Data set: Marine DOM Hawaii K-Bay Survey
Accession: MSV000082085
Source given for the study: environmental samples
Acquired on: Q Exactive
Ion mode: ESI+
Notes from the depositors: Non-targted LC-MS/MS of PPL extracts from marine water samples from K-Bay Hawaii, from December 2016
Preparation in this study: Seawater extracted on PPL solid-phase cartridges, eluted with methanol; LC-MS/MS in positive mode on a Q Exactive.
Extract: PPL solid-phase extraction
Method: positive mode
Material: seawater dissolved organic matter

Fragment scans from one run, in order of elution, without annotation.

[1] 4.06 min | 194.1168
{194.1174, 100},{135.0440, 47},{149.0962, 5},{136.0476, 4},{135.0801, 4},{107.0856, 4},{107.0495, 4},{177.0899, 3},{121.0652, 3},{93.0699, 3},{149.0598, 3},{110.0600, 3},{121.1010, 3},{176.1069, 2}

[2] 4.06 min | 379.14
{379.1385, 100},{361.1273, 34},{362.1656, 32},{362.1216, 27},{315.1226, 27},{363.1473, 24},{333.1352, 22},{316.1203, 18},{361.1749, 18},{317.1396, 17},{227.1070, 16},{345.1342, 16},{344.1148, 16},{187.1108, 15}

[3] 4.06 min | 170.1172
{97.1012, 100},{125.0961, 100},{107.0855, 95},{83.0856, 75},{170.1175, 69},{124.1121, 47},{135.0804, 43},{79.0544, 38},{89.0710, 35},{142.1227, 31},{100.1121, 30},{153.0910, 23},{93.0699, 22},{142.1464, 16}

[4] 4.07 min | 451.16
{451.1589, 100},{433.1522, 38},{447.3490, 36},{417.1641, 35},{434.1423, 34},{435.1673, 34},{417.1167, 32},{211.1120, 28},{281.1168, 28},{325.1439, 27},{253.1219, 27},{371.1502, 26},{369.1337, 26},{389.1609, 25}

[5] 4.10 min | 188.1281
{170.1176, 100},{125.0961, 40},{107.0855, 33},{97.1012, 30},{135.0804, 26},{142.1227, 21},{153.0910, 20},{124.1121, 16},{171.1209, 14},{83.0857, 14},{152.1070, 9},{79.0544, 9},{126.0994, 5},{93.0699, 5}

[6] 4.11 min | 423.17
{423.1675, 100},{406.1496, 61},{405.1624, 59},{407.1280, 56},{359.1503, 55},{389.1182, 54},{388.1440, 43},{389.1687, 41},{387.1448, 41},{341.1383, 40},{361.1251, 35},{299.1274, 34},{360.1499, 34},{343.1544, 32}

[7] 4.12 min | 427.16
{393.1164, 100},{393.1557, 94},{375.1466, 89},{347.1119, 71},{347.1490, 71},{329.1385, 64},{411.1198, 60},{357.1335, 51},{375.1023, 50},{365.1199, 49},{283.1323, 45},{301.1429, 45},{329.1010, 42},{311.1278, 40}

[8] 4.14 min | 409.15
{409.1442, 100},{391.1393, 62},{375.1462, 53},{392.1285, 46},{393.1581, 45},{329.1387, 44},{299.1275, 38},{345.1341, 34},{327.1226, 33},{357.1331, 32},{346.1294, 31},{347.1488, 31},{373.1283, 31},{283.1322, 29}

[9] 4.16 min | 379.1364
{379.1380, 100},{363.1454, 32},{362.1656, 31},{362.1212, 30},{361.1316, 27},{315.1226, 24},{317.1388, 21},{299.1281, 20},{287.1276, 18},{269.1170, 18},{333.1343, 18},{345.1346, 17},{227.1063, 17},{316.1217, 17}

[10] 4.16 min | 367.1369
{367.1376, 100},{351.1452, 69},{333.1331, 63},{349.1304, 57},{350.1230, 53},{303.1227, 51},{305.1389, 42},{285.1116, 41},{215.1070, 40},{331.1176, 39},{287.1273, 38},{257.1172, 36},{304.1206, 34},{321.1333, 31}

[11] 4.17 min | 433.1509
{433.1465, 100},{95.0492, 18},{398.1580, 18},{416.1760, 17},{415.1389, 17},{353.1252, 16},{381.1561, 16},{381.1163, 15},{109.0648, 14},{363.1449, 13},{380.1461, 13},{201.0911, 12},{125.0598, 12},{189.0908, 12}

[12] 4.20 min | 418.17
{401.1694, 100},{365.1212, 96},{383.1319, 93},{337.1297, 86},{319.1174, 74},{401.1129, 54},{373.1255, 53},{147.0805, 51},{189.0912, 46},{177.0911, 43},{109.0648, 43},{159.0803, 42},{119.0858, 41},{173.0964, 41}

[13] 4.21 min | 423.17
{423.1668, 100},{407.1273, 52},{405.1592, 51},{406.1507, 47},{359.1513, 36},{341.1394, 34},{361.1282, 34},{343.1546, 33},{389.1165, 33},{388.1420, 32},{389.1675, 31},{387.1472, 31},{299.1275, 29},{360.1471, 29}

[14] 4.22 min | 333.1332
{333.1349, 100},{316.1530, 24},{316.1215, 24},{315.1250, 21},{145.1010, 19},{287.1281, 18},{135.0805, 16},{241.1219, 14},{173.0961, 14},{281.1025, 14},{227.1079, 14},{199.1112, 13},{123.0803, 13},{173.1300, 13}

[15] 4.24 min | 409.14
{409.1427, 100},{391.1385, 58},{375.1454, 58},{393.1588, 45},{392.1286, 41},{329.1384, 40},{357.1336, 40},{345.1342, 37},{327.1228, 31},{373.1270, 31},{347.1508, 31},{285.1123, 27},{392.1821, 27},{257.1174, 26}

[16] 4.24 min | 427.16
{375.1441, 100},{393.1552, 96},{347.1495, 61},{393.1162, 56},{329.1384, 51},{347.1122, 49},{301.1426, 45},{301.1065, 39},{357.1336, 38},{283.1323, 38},{257.1173, 35},{365.1196, 35},{227.1069, 34},{375.1055, 34}

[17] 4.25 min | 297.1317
{280.1183, 100},{279.1230, 70},{263.1262, 63},{281.1402, 62},{252.1221, 58},{233.1167, 58},{145.1010, 56},{191.1065, 50},{119.0855, 49},{107.0856, 47},{261.1122, 47},{281.1023, 46},{149.0961, 45},{109.0648, 45}

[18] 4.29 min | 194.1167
{194.1174, 100},{135.0440, 47},{149.0961, 7},{136.0474, 6},{107.0491, 5},{177.0901, 4},{135.0808, 3},{107.0856, 3},{121.0646, 3},{121.1007, 3},{149.0597, 3},{178.0867, 2},{93.0700, 2},{131.0854, 2}

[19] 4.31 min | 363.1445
{363.1438, 100},{346.1299, 26},{345.1355, 24},{299.1276, 21},{346.1655, 19},{317.1399, 18},{229.1208, 15},{318.1357, 15},{107.0858, 13},{100.0756, 12},{300.1243, 12},{119.0856, 12},{327.1229, 12},{345.1727, 12}

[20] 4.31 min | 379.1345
{379.1371, 100},{361.1261, 34},{362.1644, 26},{315.1220, 26},{362.1204, 25},{345.1332, 24},{333.1331, 23},{363.1441, 22},{287.1273, 21},{361.1666, 21},{317.1389, 20},{269.1168, 20},{334.1648, 17},{344.1510, 17}

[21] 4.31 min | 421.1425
{421.1472, 100},{404.1367, 18},{357.1340, 17},{404.1814, 17},{405.1594, 17},{403.1342, 17},{315.1224, 14},{359.1514, 13},{339.1233, 13},{227.1062, 12},{313.1436, 12},{387.1433, 12},{107.0855, 12},{225.1273, 12}

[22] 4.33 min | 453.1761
{419.1264, 100},{453.1768, 89},{435.3340, 74},{437.1382, 60},{373.1669, 52},{327.1276, 51},{327.1587, 49},{436.1686, 48},{391.1341, 48},{447.3468, 47},{419.1752, 46},{418.1530, 46},{114.0916, 44},{345.1336, 44}

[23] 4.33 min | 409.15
{409.1443, 100},{375.1457, 46},{393.1576, 45},{347.1496, 44},{391.1367, 41},{357.1336, 32},{392.1288, 31},{392.1805, 31},{329.1387, 29},{345.1339, 27},{241.1225, 26},{299.1276, 26},{311.1265, 26},{373.1251, 25}

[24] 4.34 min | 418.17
{401.1692, 100},{337.1288, 99},{365.1209, 95},{401.1216, 82},{383.1314, 71},{109.0650, 66},{123.0803, 56},{365.1608, 55},{373.1677, 54},{273.1119, 52},{151.0751, 51},{319.1189, 51},{105.0698, 49},{229.1221, 48}

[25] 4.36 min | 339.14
{339.1435, 100},{322.1294, 69},{321.1342, 59},{275.1275, 54},{323.1497, 48},{276.1245, 44},{187.1117, 39},{215.1069, 38},{294.1346, 38},{229.1224, 37},{257.1165, 36},{303.1229, 35},{305.1380, 35},{304.1192, 34}

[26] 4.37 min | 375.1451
{375.1442, 100},{341.1243, 23},{323.1122, 20},{358.1277, 16},{357.1347, 16},{295.1179, 16},{277.1078, 15},{329.1399, 14},{311.1274, 12},{283.1321, 12},{86.0965, 12},{330.1361, 11},{95.0493, 10},{189.0912, 10}

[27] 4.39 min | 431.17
{379.1387, 100},{397.1522, 89},{351.1441, 75},{333.1328, 62},{87.0442, 58},{361.1280, 56},{369.1572, 48},{351.1071, 41},{287.1275, 41},{215.1071, 39},{414.1581, 38},{397.1099, 36},{277.1063, 36},{315.1213, 36}

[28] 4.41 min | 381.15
{381.1539, 100},{347.1499, 64},{363.1454, 54},{365.1609, 52},{364.1396, 49},{317.1388, 44},{301.1428, 42},{365.1233, 39},{319.1549, 36},{229.1225, 36},{299.1273, 35},{345.1338, 35},{318.1377, 32},{347.1121, 32}

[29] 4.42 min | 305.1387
{305.1385, 100},{287.1341, 16},{288.1248, 16},{288.1617, 12},{157.1015, 12},{171.1168, 11},{159.1172, 11},{160.0608, 11},{145.1012, 11},{260.1305, 11},{259.1343, 10},{199.1122, 10},{241.1226, 10},{109.0649, 9}

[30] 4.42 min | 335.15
{335.1507, 100},{318.1351, 34},{271.1332, 28},{89.0599, 28},{317.1407, 27},{229.1225, 23},{289.1445, 20},{290.1404, 18},{171.1165, 15},{318.1716, 15},{159.1171, 15},{243.1373, 15},{157.1019, 15},{272.1306, 15}
